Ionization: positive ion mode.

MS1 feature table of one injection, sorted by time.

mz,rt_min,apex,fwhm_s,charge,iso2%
139.963,0.08,1.6e1,5,-,-
128.950,0.08,3.1e1,3,-,-
159.969,0.09,1.1e1,4,-,-
158.003,0.09,1.1e1,5,-,-
107.954,0.09,9.1e0,3,-,-
112.955,0.10,7.1e0,3,-,-
117.937,0.16,2.2e1,8,-,-
128.951,0.17,3.5e1,6,-,-
118.942,0.17,1.5e1,11,-,-
185.985,0.17,1.1e1,3,-,-
102.093,0.18,2.1e1,9,-,-
142.964,0.19,1.5e1,6,-,-
186.960,0.23,2.3e1,11,1,-
145.931,0.23,2.2e1,4,-,-
107.951,0.24,1.1e1,5,-,-
159.962,0.25,8.1e0,10,-,-
139.962,0.26,1.3e1,9,-,-
112.963,0.26,1.2e1,4,-,-
241.884,0.30,1.2e1,6,-,-
143.957,0.31,2.2e1,8,-,-
102.091,0.35,2.8e1,10,-,-
158.009,0.36,8.1e0,2,-,-
107.950,0.38,1.0e1,8,-,-
236.946,0.38,7.1e0,4,-,-
182.973,0.39,1.3e1,4,-,-
118.943,0.41,1.8e1,5,-,-
115.968,0.41,7.1e0,7,-,-
145.931,0.42,2.6e1,5,-,-
186.960,0.42,2.3e1,9,-,-
185.986,0.42,9.1e0,4,-,-
258.880,0.43,1.3e1,4,-,-
114.952,0.43,9.4e0,4,-,-
128.953,0.46,3.4e1,24,-,-
159.958,0.46,9.7e0,4,-,-
149.953,0.47,7.7e0,4,-,-
135.943,0.48,1.6e1,10,-,-
145.935,0.50,2.4e1,5,-,-
155.002,0.50,1.8e1,5,-,-
115.963,0.50,1.0e1,5,-,-
117.936,0.52,2.4e1,24,-,-
102.093,0.52,2.0e1,8,-,-
139.964,0.53,1.5e1,6,-,-
107.956,0.53,1.3e1,7,-,-
142.960,0.53,1.0e1,3,-,-
145.928,0.55,2.5e1,11,-,-
241.886,0.58,9.1e0,4,-,-
102.090,0.60,1.6e1,3,-,-
303.886,0.62,8.9e0,5,-,-
111.028,0.63,9.1e0,3,-,-
128.951,0.66,2.1e1,2,-,-
143.959,0.66,2.1e1,4,-,-
155.003,0.67,1.6e1,4,-,-
102.093,0.68,1.7e1,3,-,-
105.005,0.69,4.2e1,4,-,-
116.987,0.70,3.0e1,4,-,-
301.897,0.70,2.8e1,3,-,-
152.038,0.70,2.1e1,4,-,-
331.854,0.70,1.1e1,4,-,-
411.925,0.71,5.2e1,4,-,-
244.016,0.71,4.9e1,3,-,-
100.024,0.71,4.8e1,4,-,-
123.042,0.71,3.8e1,4,-,-
704.793,0.71,1.3e1,2,-,-
218.985,0.71,1.1e1,4,-,-
302.908,0.71,8.1e0,4,-,-
101.024,0.71,7.1e0,4,-,-
127.025,0.72,3.6e1,4,-,-
673.831,0.72,3.5e1,3,-,-
132.999,0.72,2.9e1,3,-,-
153.034,0.72,2.1e1,4,-,-
481.853,0.72,2.0e1,3,-,-
482.862,0.72,1.6e1,3,-,-
584.890,0.72,1.5e1,3,-,-
151.950,0.72,9.1e0,5,-,-
203.922,0.74,2.1e1,4,-,-
930.592,0.77,5.1e1,3,-,-
1198.440,0.78,5.3e1,3,-,-
1167.433,0.78,4.8e1,2,-,-
1292.389,0.79,5.2e1,2,-,-
1031.519,0.79,5.2e1,3,-,-
1209.427,0.79,4.9e1,3,-,-
1288.385,0.79,4.5e1,3,-,-
1073.503,0.79,4.5e1,2,-,-
1538.279,0.79,4.2e1,2,-,-
1299.404,0.79,4.2e1,3,-,-
1100.489,0.79,3.8e1,3,-,-
1410.346,0.79,3.8e1,2,-,-
1352.367,0.79,3.7e1,3,-,-
1285.407,0.79,3.6e1,3,-,-
992.538,0.79,3.3e1,3,-,-
1520.304,0.79,3.3e1,3,-,-
1360.401,0.79,2.6e1,4,-,-
1260.399,0.79,4.5e1,2,-,-
1172.451,0.79,4.1e1,2,-,-
1251.412,0.79,3.8e1,2,-,-
905.588,0.79,2.7e1,4,-,-
952.529,0.80,5.1e1,3,-,-
448.756,0.82,4.8e1,2,-,-
120.066,0.85,4.1e1,3,-,-
131.055,0.85,3.6e1,4,-,-
